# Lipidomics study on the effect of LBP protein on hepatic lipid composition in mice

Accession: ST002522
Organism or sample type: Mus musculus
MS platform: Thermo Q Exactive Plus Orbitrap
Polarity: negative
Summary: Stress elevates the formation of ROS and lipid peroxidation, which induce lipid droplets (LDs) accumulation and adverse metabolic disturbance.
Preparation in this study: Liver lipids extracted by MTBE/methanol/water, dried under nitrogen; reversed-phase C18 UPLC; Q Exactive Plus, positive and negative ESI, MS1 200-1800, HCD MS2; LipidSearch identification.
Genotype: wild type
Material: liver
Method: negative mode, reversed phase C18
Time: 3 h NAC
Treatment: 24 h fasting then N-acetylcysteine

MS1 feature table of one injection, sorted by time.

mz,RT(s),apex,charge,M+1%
927.560,264,2.6e5,1,44
464.313,264,2.6e5,-,-
463.324,264,2.4e5,-,-
466.187,264,2.1e5,-,-
457.128,264,2.0e5,-,-
456.302,264,1.8e5,-,-
431.299,264,1.4e5,-,-
429.179,264,1.4e5,-,-
328.904,264,1.4e5,-,-
301.219,264,1.3e5,-,-
627.405,264,1.2e5,1,38
449.310,264,1.2e5,-,-
353.200,264,1.0e5,-,-
1528.108,264,9.9e4,1,55
242.176,264,9.9e4,-,-
794.499,264,9.4e4,-,-
532.866,264,8.7e4,-,-
430.928,264,7.3e4,-,-
750.476,264,7.1e4,-,-
400.909,264,6.9e4,-,-
660.826,264,6.4e4,-,-
307.036,264,6.4e4,-,-
514.284,264,6.1e4,-,-
337.205,264,6.0e4,-,-
460.857,264,5.9e4,-,-
567.385,264,5.8e4,-,-
455.864,264,5.4e4,-,-
241.108,264,5.3e4,-,-
208.064,265,7.7e5,1,13
403.306,265,6.2e5,1,26
793.590,265,5.8e5,-,-
473.269,265,4.3e5,1,22
639.558,265,3.8e5,1,47
452.279,265,3.2e5,1,28
327.254,265,2.8e5,1,30
498.229,265,2.6e5,1,50
843.489,265,2.2e5,1,40
530.867,265,1.5e5,-,-
398.886,265,1.4e5,-,-
491.320,265,1.4e5,-,-
697.360,265,1.2e5,1,50
243.062,265,1.2e5,-,-
477.341,265,1.2e5,-,-
971.507,265,1.1e5,-,-
455.128,265,1.0e5,-,-
802.562,265,7.2e4,-,-
778.528,265,6.6e4,-,-
332.922,265,6.5e4,-,-
745.127,265,6.0e4,-,-
729.457,265,6.0e4,-,-
378.918,266,8.3e5,-,-
440.889,266,4.8e5,-,-
384.935,266,4.4e5,-,-
743.365,266,4.0e5,1,43
587.374,266,3.0e5,1,32
397.169,266,2.9e5,1,35
393.278,266,2.4e5,1,29
233.930,266,2.4e5,-,-
859.570,266,2.3e5,1,50
339.200,266,2.2e5,-,-
842.282,266,2.1e5,1,56
456.129,266,2.0e5,-,-
453.130,266,1.7e5,-,-
464.878,266,1.6e5,-,-
462.879,266,1.5e5,-,-
500.278,266,1.4e5,-,-
581.370,266,1.4e5,1,32
458.862,266,1.4e5,-,-
436.283,266,1.3e5,-,-
1063.656,266,1.3e5,1,54
349.236,266,1.2e5,-,-
541.368,266,1.2e5,-,-
536.884,266,1.1e5,-,-
441.303,266,1.1e5,-,-
535.181,266,1.0e5,-,-
462.299,266,1.0e5,-,-
322.887,266,9.5e4,-,-
837.491,266,8.8e4,1,79
524.850,266,8.7e4,-,-
325.906,266,8.5e4,-,-
243.196,266,8.1e4,-,-
424.911,266,7.8e4,-,-
463.273,266,7.4e4,-,-
482.227,266,7.3e4,-,-
297.153,266,6.7e4,-,-
515.896,266,6.1e4,-,-
926.563,266,5.6e4,-,-
764.438,266,5.2e4,-,-
229.108,266,5.2e4,-,-
498.916,266,5.1e4,-,-
356.924,266,5.1e4,-,-
1470.182,268,8.9e5,1,84
780.522,268,7.9e5,1,58
316.948,268,4.4e5,-,-
1469.184,268,3.8e5,-,-
483.222,268,2.3e5,1,38
840.491,268,1.8e5,1,86
372.901,268,1.7e5,-,-
454.323,268,1.5e5,-,-
523.252,268,1.3e5,-,-
1527.107,268,1.2e5,-,-
1081.905,268,1.2e5,1,57
526.849,268,1.1e5,-,-
426.207,268,1.1e5,-,-
545.350,268,9.2e4,-,-
236.096,268,8.1e4,-,-
293.212,268,8.1e4,-,-
592.838,268,7.7e4,-,-
533.181,268,7.0e4,-,-
260.916,268,5.7e4,-,-
387.115,268,5.4e4,-,-
459.129,269,3.0e5,1,19
458.130,269,1.2e5,-,-
455.231,269,7.8e4,-,-
814.527,269,7.4e4,-,-
209.118,269,6.5e4,-,-
706.184,269,6.1e4,-,-
283.264,270,2.9e5,-,-
301.225,270,1.3e5,-,-
577.346,270,6.9e4,-,-
255.160,270,5.1e4,-,-
749.612,272,3.2e5,-,-
416.143,273,1.0e5,1,25
781.558,273,6.5e4,-,-
733.336,273,5.9e4,-,-
611.417,273,5.2e4,-,-
808.574,274,5.1e5,1,41
455.318,274,3.4e5,1,25
807.578,274,9.8e4,-,-
748.614,274,8.6e4,-,-
512.245,274,7.7e4,-,-
865.499,274,7.7e4,-,-
931.594,274,6.0e4,-,-
817.599,274,5.7e4,-,-
604.364,274,5.3e4,-,-
457.206,276,1.1e5,1,43
367.906,276,7.5e4,-,-
603.361,276,6.1e4,-,-
601.389,276,5.2e4,-,-
660.405,278,5.3e4,-,-
508.357,280,7.8e4,1,30
688.438,283,3.5e5,1,58
672.444,283,9.0e4,1,52
405.195,283,8.4e4,1,23
483.315,283,6.0e4,-,-
481.334,283,5.5e4,-,-
452.187,284,3.5e5,1,36
307.264,284,1.5e5,1,24
714.454,284,1.3e5,1,69
341.270,284,1.1e5,-,-
436.192,284,7.9e4,1,44
423.185,284,7.1e4,-,-
560.334,290,5.2e4,-,-
492.346,291,8.7e5,1,24
804.508,291,8.3e4,1,42
400.157,293,1.1e5,1,27
762.536,293,1.0e5,1,52
518.361,293,9.4e4,1,31
423.327,294,1.7e5,1,33
493.334,294,1.4e5,1,34
424.156,294,8.8e4,-,-
384.161,298,5.3e4,-,-
655.422,301,2.2e5,1,42
1091.578,301,1.9e5,1,86
494.362,301,1.2e5,1,25
839.488,301,8.2e4,1,47
967.572,301,8.2e4,1,75
701.427,301,6.5e4,1,51
1045.588,301,5.4e4,1,58
579.361,304,7.2e5,1,33
657.377,304,3.8e5,1,39
414.172,304,2.4e5,1,29
398.177,304,9.0e4,1,28
671.297,304,7.1e4,1,34
628.401,304,6.5e4,1,42
589.390,305,9.0e5,1,34
369.174,305,6.5e5,1,23
543.384,305,2.9e5,1,34
701.375,305,8.5e4,1,35
650.423,305,5.5e4,1,52
277.123,308,1.5e5,1,14
465.341,310,9.2e5,1,32
605.377,310,8.1e5,1,63
683.393,310,4.6e5,1,34
459.327,310,4.1e5,1,38
632.396,310,4.0e5,1,31
569.400,310,2.9e5,1,31
727.389,310,1.0e5,1,41
654.416,310,7.0e4,-,-
715.367,311,1.4e5,1,50
697.312,311,8.8e4,1,31
601.390,311,8.7e4,1,33
667.438,311,6.8e4,1,53
591.361,311,6.3e4,1,44
395.189,315,5.1e5,1,29
923.507,315,4.2e5,1,54
440.187,315,2.0e5,1,35
741.383,315,2.0e5,1,48
627.406,315,1.2e5,-,-
424.192,315,6.6e4,1,38
644.395,315,5.5e4,-,-
617.377,317,9.0e4,1,53
461.291,317,5.3e4,1,41
433.205,318,1.7e5,1,31
495.351,318,6.8e4,1,36
478.203,318,5.9e4,1,43
815.488,322,8.1e4,1,54
755.398,325,2.1e5,1,51
641.421,326,1.3e5,1,35
631.393,326,9.6e4,-,-
709.408,326,7.8e4,1,36
459.221,331,1.1e5,1,37
504.219,331,5.4e4,-,-
489.253,332,5.4e5,1,34
459.327,332,2.8e5,1,33
479.224,332,2.6e5,1,39
588.171,334,3.3e5,1,37
578.141,334,2.0e5,1,33
624.425,334,1.5e5,1,33
559.217,334,6.6e4,1,45
638.153,334,6.1e4,1,34
650.441,334,5.1e4,1,41
933.491,335,1.5e5,1,53
1001.479,335,6.2e4,1,46
818.556,336,1.3e5,1,50
987.621,336,1.0e5,1,51
505.332,338,2.5e5,1,39
619.311,338,5.7e4,1,57
1124.377,339,9.6e4,1,37
327.290,339,7.7e4,1,21
1122.378,341,8.0e4,-,-
834.552,341,6.1e4,1,46
816.540,341,5.1e4,1,48
379.158,345,3.2e5,-,-
842.554,345,8.6e4,1,55
403.158,346,6.1e4,-,-
818.556,349,1.6e5,1,49
629.421,349,1.1e5,-,-
786.509,349,1.1e5,1,52
593.377,349,9.6e4,-,-
536.369,349,7.1e4,-,-
743.455,349,5.8e4,-,-
606.173,349,5.8e4,-,-
562.388,349,5.2e4,-,-
650.459,350,8.9e5,1,53
381.195,350,6.6e5,1,23
461.145,350,5.2e5,1,19
399.184,350,4.5e5,1,32
605.407,350,3.2e5,1,38
235.926,350,3.0e5,-,-
460.145,350,2.4e5,-,-
465.341,350,2.4e5,1,32
767.487,350,2.2e5,1,44
412.192,350,2.1e5,1,40
524.278,350,2.0e5,-,-
294.179,350,1.7e5,-,-
791.488,350,1.6e5,1,50
440.889,350,1.5e5,-,-
639.448,350,1.5e5,1,40
778.503,350,1.4e5,1,47
603.406,350,1.2e5,-,-
909.490,350,1.2e5,1,54
439.888,350,1.1e5,-,-
452.278,350,9.4e4,-,-
294.953,350,8.4e4,-,-
402.885,350,8.0e4,-,-
372.902,350,7.6e4,-,-
532.866,350,7.5e4,-,-
371.295,350,7.0e4,-,-
473.283,350,6.7e4,-,-
723.597,350,6.5e4,-,-
644.852,350,6.2e4,-,-
500.278,350,5.8e4,-,-
604.872,350,5.6e4,-,-
643.416,350,5.6e4,-,-
526.849,350,5.5e4,-,-
344.135,350,5.4e4,-,-
378.918,352,5.2e5,1,7
514.893,352,4.5e5,1,7
316.948,352,4.4e5,1,7
446.906,352,3.9e5,-,-
208.065,352,3.7e5,-,-
459.144,352,3.7e5,-,-
474.362,352,3.5e5,1,31
520.910,352,3.5e5,1,9
299.919,352,3.4e5,-,-
310.931,352,3.3e5,-,-
458.145,352,3.2e5,-,-
242.943,352,3.0e5,-,-
390.870,352,2.9e5,1,20
232.931,352,2.9e5,-,-
206.972,352,2.8e5,-,-
455.146,352,2.8e5,1,19
249.978,352,2.6e5,-,-
634.433,352,2.5e5,1,43
491.358,352,2.2e5,1,36
396.891,352,2.2e5,-,-
639.539,352,2.1e5,-,-
375.272,352,1.9e5,-,-
401.271,352,1.7e5,-,-
418.158,352,1.6e5,1,28
547.344,352,1.5e5,1,44
377.273,352,1.4e5,-,-
576.864,352,1.4e5,-,-
477.341,352,1.3e5,1,38
339.200,352,1.3e5,-,-
304.914,352,1.3e5,-,-
664.462,352,1.2e5,-,-
394.891,352,1.2e5,-,-
325.184,352,1.1e5,-,-
243.062,352,1.1e5,-,-
233.930,352,1.1e5,-,-
309.174,352,1.1e5,-,-
464.878,352,1.0e5,-,-
351.252,352,1.0e5,-,-
328.904,352,1.0e5,-,-
468.897,352,1.0e5,-,-
311.169,352,1.0e5,-,-
431.194,352,9.4e4,-,-
945.489,352,8.9e4,1,42
495.221,352,8.7e4,-,-
329.270,352,8.7e4,-,-
371.901,352,8.6e4,-,-
822.529,352,8.0e4,1,60
398.886,352,7.9e4,-,-
353.200,352,6.8e4,-,-
338.197,352,6.4e4,-,-
695.565,352,6.1e4,-,-
333.135,352,6.0e4,-,-
458.862,352,5.9e4,-,-
228.160,352,5.9e4,-,-
444.106,352,5.9e4,-,-
514.284,352,5.4e4,-,-
330.899,352,5.4e4,-,-
656.885,352,5.3e4,-,-
443.149,352,5.3e4,-,-
421.226,352,5.2e4,-,-
400.170,352,5.2e4,-,-
248.961,353,4.3e5,-,-
384.935,353,4.1e5,1,16
452.923,353,4.0e5,1,9
362.875,353,3.1e5,1,23
582.881,353,2.6e5,-,-
538.185,353,1.9e5,1,39
588.898,353,1.9e5,-,-
362.941,353,1.6e5,-,-
236.105,353,1.6e5,-,-
229.937,353,1.6e5,-,-
650.868,353,1.5e5,-,-
451.177,353,1.5e5,-,-
508.877,353,1.4e5,-,-
804.519,353,1.3e5,1,53
256.955,353,1.1e5,-,-
530.867,353,1.1e5,-,-
901.544,353,9.3e4,-,-
536.884,353,9.3e4,-,-
468.203,353,8.7e4,-,-
226.966,353,8.4e4,-,-
445.150,353,6.5e4,-,-
400.909,353,6.4e4,-,-
319.228,353,5.3e4,-,-
867.518,355,7.3e5,1,57
602.447,355,2.8e5,1,33
311.202,355,8.7e4,-,-
462.880,355,8.5e4,-,-
598.855,355,8.3e4,-,-
393.894,355,7.6e4,-,-
600.854,355,6.6e4,-,-
525.282,355,6.5e4,-,-
337.205,355,5.4e4,-,-
692.469,356,9.0e5,1,50
293.176,356,8.8e5,-,-
493.372,356,6.7e5,1,35
676.474,356,3.7e5,1,34
560.436,356,2.5e5,1,50
665.464,356,1.8e5,-,-
655.435,356,7.0e4,1,59
507.876,356,6.1e4,-,-
461.342,356,5.8e4,-,-
718.485,357,5.7e5,1,56
309.280,357,5.3e5,1,19
496.213,357,2.8e5,1,35
702.490,357,2.2e5,1,48
485.159,357,1.7e5,-,-
484.160,357,1.6e5,-,-
438.208,357,1.2e5,1,27
925.516,357,1.1e5,-,-
221.154,357,1.0e5,-,-
301.218,357,9.5e4,-,-
489.162,357,9.3e4,-,-
486.161,357,9.2e4,-,-
430.176,357,9.2e4,-,-
483.160,357,8.9e4,-,-
444.174,357,8.8e4,-,-
609.402,357,8.4e4,-,-
762.509,357,8.0e4,-,-
240.402,357,7.7e4,-,-
564.202,357,7.4e4,-,-
477.193,357,7.0e4,-,-
442.894,357,5.3e4,-,-
